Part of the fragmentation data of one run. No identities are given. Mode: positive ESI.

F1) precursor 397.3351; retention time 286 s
-----
81.0374	0.05
83.0555	0.03
84.0503	0.79
85.0549	0.06
93.0172	0.02
95.0579	0.05
98.0379	0.02
101.0790	0.04
107.0583	0.05
109.0750	0.03
110.0437	0.26
111.0421	0.04
111.0626	0.04
119.0614	0.04
123.0902	0.03
129.0773	0.65
130.0612	1.00
131.0641	0.05
133.0425	0.02
135.0930	0.05
147.0889	0.43
149.1094	0.05
156.0540	0.24
157.0582	0.11
158.0707	0.02
175.0932	0.03
207.1956	0.02
228.1768	0.05
253.2247	0.02
256.0774	0.02
334.3004	0.02
379.3190	0.05
380.3068	0.06
382.2996	0.03
395.3046	0.08
397.3342	0.43
-----

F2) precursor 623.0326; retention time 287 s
-----
331.9457	0.07
351.9517	0.05
393.9619	0.19
413.9746	0.11
415.9655	0.10
455.9854	0.15
457.9759	0.05
475.9896	0.12
477.9848	0.28
540.0035	0.83
541.0074	0.10
558.0152	0.20
623.0311	1.00
-----

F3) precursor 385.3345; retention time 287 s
-----
81.0392	0.03
84.0505	0.77
85.0545	0.04
95.0569	0.06
109.0743	0.03
129.0775	0.64
130.0616	1.00
131.0641	0.06
147.0893	0.45
148.0927	0.04
256.2487	0.02
322.2967	0.03
368.3074	0.05
385.3348	0.44
-----

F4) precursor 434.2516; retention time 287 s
-----
84.0147	0.20
86.9968	0.02
88.0093	0.42
107.0583	0.03
112.0122	0.09
119.0608	0.05
119.9852	0.18
120.9693	0.11
121.0772	0.03
130.0251	1.00
131.0284	0.07
133.0394	0.09
137.9981	0.15
162.0002	0.29
171.0927	0.02
180.0093	0.03
182.0143	0.04
219.1942	0.03
227.1693	0.04
234.0569	0.02
237.2051	0.03
246.1010	0.02
267.0317	0.02
268.1939	0.02
323.1423	0.03
351.1252	0.03
365.0974	0.03
387.1503	0.05
405.1566	0.10
406.1517	0.03
423.1678	0.09
431.2836	0.02
432.2929	0.02
-----

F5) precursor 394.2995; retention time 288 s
-----
95.0569	0.04
109.0784	0.04
110.0440	0.96
111.0466	0.11
119.0585	0.04
156.0542	1.00
157.0569	0.05
159.0626	0.04
168.0497	0.04
282.0921	0.03
350.1753	0.03
369.1326	0.05
392.2327	0.06
392.2997	0.03
394.2975	0.12
-----

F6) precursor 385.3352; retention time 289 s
-----
67.0215	0.02
71.0529	0.03
84.0505	1.00
85.0538	0.08
95.0574	0.07
96.0155	0.03
96.9999	0.05
98.0337	0.02
109.0751	0.09
123.0912	0.02
126.0299	0.05
129.0768	0.71
130.0612	0.94
131.0632	0.05
137.1075	0.02
144.0418	0.17
147.0899	0.42
148.0956	0.02
162.0539	0.03
242.2328	0.17
243.2331	0.02
256.2469	0.03
367.3252	0.02
368.3084	0.03
385.3338	0.34
-----

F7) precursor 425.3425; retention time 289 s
-----
70.0349	0.02
72.0480	0.01
95.0553	0.01
97.0717	0.01
109.0737	0.02
111.0907	0.02
112.0596	0.08
113.0440	0.01
114.0755	0.05
115.0594	0.05
116.0441	0.15
129.0784	0.01
130.0726	0.03
133.0770	0.02
135.0930	0.02
140.0555	0.01
141.0414	0.01
149.1100	0.02
157.0861	0.02
158.0699	0.45
159.0734	0.02
163.1255	0.02
175.0985	0.31
176.1014	0.02
233.2085	0.01
251.2164	0.01
270.2679	0.01
320.2797	0.01
322.2995	0.02
365.3094	0.06
366.2920	0.22
367.2979	0.05
407.3333	0.02
408.3138	0.14
409.3165	0.04
425.3430	1.00
-----

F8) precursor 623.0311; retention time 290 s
-----
269.9210	0.04
289.9300	0.04
291.9255	0.04
331.9421	0.07
351.9511	0.06
393.9627	0.14
395.9578	0.04
413.9686	0.09
415.9667	0.07
455.9812	0.17
457.9787	0.05
475.9868	0.13
477.9857	0.27
540.0049	0.75
541.0057	0.08
558.0143	0.23
623.0306	1.00
-----

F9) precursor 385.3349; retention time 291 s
-----
69.0371	0.02
84.0507	0.78
85.0537	0.04
95.0574	0.06
96.0201	0.02
97.0016	0.07
98.0323	0.05
109.0745	0.04
112.0467	0.02
126.0296	0.09
129.0775	0.58
130.0617	1.00
131.0645	0.07
144.0428	0.23
147.0894	0.32
148.0916	0.03
242.2334	0.19
243.2335	0.05
256.2502	0.02
322.3018	0.03
368.3073	0.03
385.3342	0.34
-----

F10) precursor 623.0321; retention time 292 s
-----
248.9651	0.04
289.9292	0.04
331.9446	0.08
351.9478	0.08
393.9630	0.15
413.9688	0.08
415.9669	0.10
455.9818	0.15
457.9771	0.04
475.9912	0.16
477.9853	0.30
540.0025	0.73
541.0069	0.09
558.0150	0.21
623.0319	1.00
-----

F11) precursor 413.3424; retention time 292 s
-----
70.0331	0.16
83.0556	0.02
95.0563	0.03
97.0482	0.04
112.0596	0.12
113.0448	0.04
114.0286	0.02
114.0760	0.03
115.0602	0.65
116.0443	0.43
117.0471	0.03
119.0601	0.03
123.0917	0.02
130.0727	0.05
133.0399	0.04
133.0720	0.04
141.0416	0.05
157.0820	0.02
158.0703	0.57
159.0561	0.02
159.0731	0.03
175.0984	0.38
176.1003	0.03
256.2476	0.03
310.2986	0.02
353.3080	0.04
354.2921	0.25
355.2952	0.05
361.3112	0.03
379.3239	0.05
380.3106	0.05
395.3315	0.01
396.3146	0.13
397.3252	0.05
398.3202	0.06
413.3422	1.00
-----

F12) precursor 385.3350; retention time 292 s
-----
84.0505	1.00
85.0529	0.05
129.0775	0.09
130.0615	0.57
131.0647	0.04
144.0419	0.05
147.0900	0.20
242.2346	0.06
322.3022	0.15
385.3353	0.29
-----

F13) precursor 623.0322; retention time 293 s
-----
289.9317	0.05
331.9436	0.06
351.9503	0.06
393.9622	0.15
413.9710	0.11
415.9666	0.12
455.9843	0.12
457.9749	0.04
475.9914	0.14
477.9868	0.27
478.9860	0.03
540.0034	0.83
541.0049	0.09
558.0123	0.20
623.0312	1.00
-----

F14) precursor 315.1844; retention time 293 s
-----
105.0426	0.02
115.0286	0.04
117.0422	0.04
129.0460	0.04
131.0605	0.08
145.0426	0.08
147.0578	0.11
147.0920	0.03
157.0415	0.07
159.0580	0.03
159.0944	0.04
171.0593	0.13
171.0965	0.06
172.0645	0.02
173.0757	0.07
173.1081	0.02
187.0919	1.00
188.0949	0.13
194.0871	0.03
199.0935	0.16
209.1143	0.06
213.1105	0.15
226.1167	0.03
227.1270	0.06
227.1594	0.02
253.1782	0.04
269.1785	0.02
273.1362	0.02
315.1834	0.12
-----

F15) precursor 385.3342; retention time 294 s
-----
84.0506	1.00
85.0529	0.04
89.0289	0.03
91.0249	0.03
95.0553	0.03
96.9983	0.09
102.0621	0.04
112.0492	0.04
123.0557	0.03
129.0773	0.06
130.0285	0.05
130.0613	0.58
144.0395	0.08
147.0887	0.15
242.2303	0.10
243.2352	0.04
295.1106	0.03
307.2145	0.04
308.2219	0.03
385.3333	0.16
-----

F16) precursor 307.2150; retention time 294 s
-----
81.0393	0.04
83.0547	0.02
93.0404	0.03
95.0563	0.04
107.0580	0.04
109.0374	0.07
111.0535	0.05
119.0592	0.02
121.0758	0.03
123.0548	1.00
124.0582	0.08
131.0622	0.03
133.0760	0.03
135.0559	0.15
135.0918	0.04
136.0623	0.03
137.0721	0.07
145.0784	0.03
147.0930	0.04
149.0735	0.03
149.1086	0.05
151.0909	0.02
159.0938	0.08
161.1096	0.02
173.1126	0.04
175.0922	0.03
177.1063	0.08
191.1243	0.06
193.1394	0.08
201.1099	0.04
219.1205	0.07
237.1330	0.67
238.1351	0.09
251.1500	0.03
289.2032	0.07
307.2146	0.41
-----

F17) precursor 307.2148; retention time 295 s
-----
81.0392	0.04
83.0553	0.03
93.0404	0.04
95.0565	0.03
105.0425	0.03
107.0580	0.04
109.0376	0.09
111.0531	0.06
119.0594	0.04
121.0746	0.03
123.0547	1.00
124.0579	0.08
133.0751	0.03
135.0557	0.14
135.0932	0.03
136.0624	0.04
137.0722	0.06
143.0615	0.03
145.0778	0.02
149.0725	0.04
149.1096	0.04
159.0950	0.07
173.1110	0.03
175.0914	0.02
177.1067	0.07
191.1232	0.04
193.1397	0.10
219.1211	0.05
237.1321	0.47
238.1352	0.06
251.1501	0.04
289.2033	0.03
307.2147	0.25
-----

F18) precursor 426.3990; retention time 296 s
-----
72.0495	0.02
100.0472	0.62
101.0509	0.03
130.0619	0.01
170.1473	0.01
171.1268	0.07
172.1300	0.02
177.0695	0.01
188.1553	0.02
189.1130	0.02
296.2826	0.02
310.2993	0.27
311.3034	0.05
327.3238	0.01
367.3622	0.01
408.3895	0.05
409.3737	0.07
426.3984	1.00
-----

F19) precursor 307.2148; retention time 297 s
-----
81.0390	0.02
95.0566	0.03
109.0376	0.09
123.0547	0.18
135.0561	0.07
159.0952	0.02
181.1392	0.03
193.1396	1.00
194.1434	0.12
237.1320	0.04
289.2025	0.03
307.2148	0.23
-----

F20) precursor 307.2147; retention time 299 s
-----
81.0385	0.02
95.0566	0.02
105.0420	0.02
107.0583	0.02
109.0380	0.12
123.0549	0.23
135.0555	0.10
143.0624	0.06
149.0735	0.02
157.0801	0.05
159.0938	0.03
181.1388	0.02
185.1130	0.03
193.1397	1.00
194.1432	0.11
207.1551	0.02
213.1106	0.02
237.1333	0.04
307.2152	0.16
-----

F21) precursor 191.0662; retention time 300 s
-----
91.0252	0.02
109.0481	0.02
165.0488	0.44
189.0501	1.00
191.0659	0.82
-----

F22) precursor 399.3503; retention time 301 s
-----
84.0503	0.51
85.0706	0.04
95.0571	0.11
98.9551	0.04
107.0595	0.05
117.0448	0.04
119.0582	0.15
129.0780	0.64
130.0613	1.00
131.0662	0.13
133.0398	0.32
144.0421	0.04
147.0898	0.62
163.1296	0.05
177.0753	0.06
188.0888	0.05
250.0988	0.05
258.1710	0.06
270.2628	0.06
284.1517	0.04
296.2813	0.07
311.1890	0.04
379.3086	0.06
382.2311	0.06
394.2282	0.04
397.2009	0.04
399.3504	0.35
-----

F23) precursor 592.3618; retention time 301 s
-----
86.9974	0.06
88.9756	0.04
95.0568	0.05
102.0273	0.05
114.9944	0.08
120.0390	0.24
133.0080	0.21
150.0353	0.25
151.0370	0.04
159.0543	0.63
160.0199	0.04
160.0547	0.04
177.0672	0.14
179.0168	0.34
180.0180	0.06
239.2184	0.10
256.2494	1.00
257.2534	0.23
267.1789	0.05
278.0640	0.05
289.1319	0.04
293.1965	0.05
298.2647	0.04
308.2470	0.31
309.2525	0.08
319.0799	0.04
324.2412	0.07
365.2674	0.06
371.2550	0.09
372.2536	0.05
388.2797	0.17
389.2862	0.04
398.2709	0.06
407.1736	0.04
416.2743	0.07
466.3210	0.08
-----

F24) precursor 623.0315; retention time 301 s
-----
289.9314	0.04
311.9350	0.03
324.2409	0.16
331.9438	0.09
333.9376	0.04
340.2713	0.04
351.9493	0.07
353.9476	0.04
393.9655	0.17
413.9724	0.07
415.9664	0.08
455.9822	0.15
457.9818	0.04
475.9893	0.15
477.9849	0.24
540.0035	0.72
541.0085	0.08
558.0181	0.20
559.0189	0.04
623.0309	1.00
-----

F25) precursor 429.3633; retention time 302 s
-----
70.0327	0.20
83.0559	0.03
95.0569	0.03
97.0487	0.02
109.0749	0.03
112.0594	0.11
113.0432	0.07
114.0776	0.05
115.0600	0.86
116.0441	0.46
117.0477	0.03
130.0725	0.07
133.0400	0.04
133.0725	0.09
141.0414	0.08
157.0859	0.03
158.0696	0.44
159.0528	0.03
159.0730	0.04
175.0983	0.35
176.1015	0.04
366.3365	0.02
367.3214	0.05
368.3084	0.22
369.3097	0.08
375.3308	0.03
393.3387	0.13
394.3261	0.06
395.3194	0.02
409.3430	0.02
410.3290	0.15
411.3445	0.09
412.3360	0.10
413.3469	0.03
427.3578	1.00
429.3648	0.11
-----

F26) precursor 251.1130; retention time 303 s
-----
79.0232	0.07
81.0411	0.08
95.0550	0.07
105.0416	0.60
106.0444	0.08
107.0571	0.04
109.0398	0.05
109.0733	0.04
117.0431	0.08
121.0756	0.05
123.0569	0.08
131.0235	0.08
131.0623	0.08
133.0411	1.00
133.0736	0.05
134.0413	0.07
135.0526	0.08
137.0325	0.07
145.0420	0.10
146.0501	0.19
155.0382	0.07
167.0702	0.05
192.0825	0.05
193.1040	0.12
193.1418	0.05
205.0783	0.05
207.0565	0.04
249.1665	0.08
-----

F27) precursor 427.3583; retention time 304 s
-----
70.0324	0.07
71.0365	0.01
72.0498	0.01
95.0581	0.01
97.0480	0.02
100.0490	0.01
109.0757	0.03
111.0929	0.02
112.0610	0.09
113.0440	0.01
114.0760	0.02
115.0601	0.16
116.0444	0.23
130.0740	0.05
133.0723	0.01
141.0421	0.02
157.0824	0.01
158.0703	0.42
159.0695	0.03
175.0980	0.28
176.0999	0.03
270.2661	0.02
324.3156	0.02
364.3222	0.02
365.0956	0.01
366.3443	0.01
367.3235	0.04
368.3083	0.20
369.3109	0.07
370.3138	0.02
394.3249	0.02
409.3495	0.01
410.3342	0.09
411.3364	0.04
412.3433	0.01
427.3582	1.00
-----

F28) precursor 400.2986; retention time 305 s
-----
81.0392	0.07
84.0505	1.00
85.0523	0.08
86.0677	0.05
95.0566	0.06
96.0169	0.09
96.9985	0.15
109.0749	0.09
119.0594	0.15
123.0926	0.06
126.0284	0.15
129.0767	0.06
130.0611	0.73
131.0641	0.12
133.0438	0.06
144.0439	0.45
147.0902	0.46
200.0384	0.05
256.2502	0.42
336.3161	0.18
337.3202	0.05
400.3015	0.07
-----

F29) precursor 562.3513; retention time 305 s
-----
86.9964	0.03
90.0255	0.08
95.0568	0.03
102.9939	0.02
106.9900	0.04
109.0717	0.03
114.0098	0.04
114.9931	0.06
132.0239	0.09
133.0078	0.22
147.0528	0.22
150.0357	0.20
160.0210	0.09
179.0168	0.43
180.0208	0.04
218.0316	0.03
239.2217	0.10
240.2239	0.02
248.0537	0.06
256.2496	1.00
257.2525	0.23
280.2515	0.03
298.2628	0.08
308.2471	0.26
309.2511	0.07
365.2712	0.05
366.2776	0.02
371.2539	0.06
388.2790	0.17
389.2794	0.04
398.2675	0.09
399.2731	0.02
416.2789	0.06
436.3138	0.04
486.2940	0.03
544.3411	0.04
-----

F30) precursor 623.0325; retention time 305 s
-----
289.9299	0.05
331.9438	0.10
351.9513	0.05
393.9661	0.14
395.9579	0.04
413.9714	0.12
415.9663	0.12
455.9820	0.16
475.9898	0.12
477.9854	0.27
540.0029	0.77
541.0072	0.08
558.0123	0.29
623.0312	1.00
-----

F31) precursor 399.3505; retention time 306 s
-----
83.0566	0.05
84.0505	1.00
85.0537	0.05
87.0143	0.07
97.0011	0.06
98.0320	0.05
119.0598	0.19
123.0908	0.05
126.0290	0.34
129.0799	0.07
130.0617	0.53
131.0631	0.11
133.0363	0.11
135.0591	0.08
144.0410	0.71
145.0412	0.05
147.0906	0.28
148.0915	0.05
197.1118	0.05
256.2496	0.48
257.2543	0.15
357.1997	0.05
379.2998	0.09
381.3000	0.05
397.2180	0.06
399.3494	0.14
-----

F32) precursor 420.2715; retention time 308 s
-----
96.0162	0.49
109.0756	0.39
126.0302	0.57
144.0428	0.55
166.0340	0.41
179.0175	1.00
223.0950	0.40
246.0351	0.41
256.2478	0.42
257.2510	0.42
365.1953	0.56
418.2530	0.54
-----

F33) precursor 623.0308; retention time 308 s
-----
269.9240	0.04
287.9344	0.04
289.9286	0.04
309.9414	0.04
331.9445	0.08
333.9383	0.04
349.9541	0.06
351.9503	0.10
353.9453	0.04
393.9646	0.17
395.9614	0.04
413.9693	0.10
415.9635	0.09
455.9813	0.14
457.9804	0.05
475.9887	0.20
477.9863	0.30
540.0039	0.78
541.0082	0.07
558.0123	0.28
605.3555	0.05
620.3148	0.05
621.3062	0.03
623.0311	1.00
-----

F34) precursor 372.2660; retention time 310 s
-----
83.0551	0.05
84.0147	0.54
85.0716	0.03
95.0566	0.07
102.0269	0.38
109.0750	0.05
130.0252	1.00
131.0087	0.04
131.0285	0.05
148.0377	0.70
273.1596	0.02
275.2220	0.04
283.1455	0.04
301.1591	0.04
319.1658	0.03
-----

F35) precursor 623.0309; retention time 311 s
-----
289.1596	0.05
289.9296	0.04
321.2284	0.05
331.9442	0.08
351.9510	0.07
353.9465	0.04
377.1641	0.05
391.9677	0.04
393.9642	0.12
413.9728	0.11
415.9649	0.10
455.9836	0.13
457.9820	0.05
475.9889	0.14
477.9833	0.32
478.9799	0.05
540.0037	0.75
541.0040	0.10
558.0154	0.28
623.0322	1.00
-----

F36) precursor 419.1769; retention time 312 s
-----
73.9917	0.01
96.9967	0.01
117.0628	0.01
119.0599	0.01
120.0599	0.02
120.9421	0.01
130.9747	0.01
141.0657	0.01
146.9590	0.23
147.9643	0.01
164.9709	0.01
166.0309	0.03
203.0269	0.03
221.0377	0.14
222.0439	0.01
256.2439	0.01
285.0964	0.07
289.1585	0.01
321.1319	0.35
322.1389	0.02
352.2766	0.04
353.2797	0.02
417.2580	0.01
419.1766	1.00
-----

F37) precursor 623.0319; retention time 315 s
-----
291.9262	0.04
331.9452	0.08
351.9531	0.07
353.9480	0.04
393.9628	0.19
413.9712	0.08
415.9668	0.10
455.9846	0.15
457.9789	0.04
475.9894	0.15
477.9844	0.31
540.0033	0.81
541.0060	0.10
558.0152	0.29
621.4009	0.09
623.0317	1.00
-----

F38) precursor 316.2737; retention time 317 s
-----
62.0271	0.16
63.0339	0.03
69.0379	0.11
79.0211	0.03
81.0394	0.04
83.0546	0.16
88.0097	0.04
91.0231	0.03
93.0397	0.04
95.0561	0.08
97.0341	0.04
97.0727	0.17
98.0323	0.07
111.0532	0.05
111.0906	0.10
112.0488	0.04
119.0605	0.03
121.0749	0.07
123.0912	0.05
135.0928	0.09
149.1098	0.04
151.0225	0.03
163.1279	0.03
174.0679	0.03
219.1909	0.03
228.0481	0.03
252.2492	0.04
256.2433	0.08
268.0791	0.04
270.2631	0.11
280.2505	1.00
281.2485	0.06
298.2617	0.71
299.2602	0.08
314.0707	0.03
316.2741	0.45
-----

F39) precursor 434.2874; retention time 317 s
-----
73.9746	0.06
106.9884	0.09
118.0584	0.03
119.9855	0.23
122.0007	0.14
132.0234	0.11
133.0043	0.10
137.1107	0.04
140.0461	0.05
144.0409	0.10
150.0346	0.04
160.0200	0.08
161.0043	0.07
178.0317	0.05
179.0172	1.00
180.0191	0.09
181.0095	0.04
196.0435	0.33
205.0682	0.03
256.2483	0.06
313.2643	0.08
326.2596	0.29
327.2603	0.08
338.2537	0.03
358.2262	0.16
359.2238	0.04
365.1052	0.04
-----

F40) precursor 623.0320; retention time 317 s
-----
289.9333	0.07
329.9442	0.05
331.9413	0.08
347.2091	0.11
351.9521	0.04
393.9633	0.16
413.9683	0.10
415.9668	0.09
455.9844	0.10
457.9771	0.04
475.9919	0.14
477.9860	0.27
478.9810	0.05
540.0031	0.71
541.0051	0.08
558.0169	0.20
623.0318	1.00
-----

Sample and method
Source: Amycolatopsis sp. AA4
Mass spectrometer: impact HD
Preparation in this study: Culture on ISP2 agar 4 days, extracted with 50% MeOH/water, freeze-dried and resuspended; UltiMate 3000 UPLC, Kinetex 1.7 um C18 column, Bruker Maxis Impact Q-TOF, ESI positive.
This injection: extract: 50% methanol in water; medium: ISP2 agar; strain: AA4; method: C18 reversed phase, positive ESI, Q-TOF (impact HD); time: 4 days; genome: CP024894
Study: Amycolatopsis sp AA4 - small dataset
Tags: Amycolatopsis, Actinobacteria
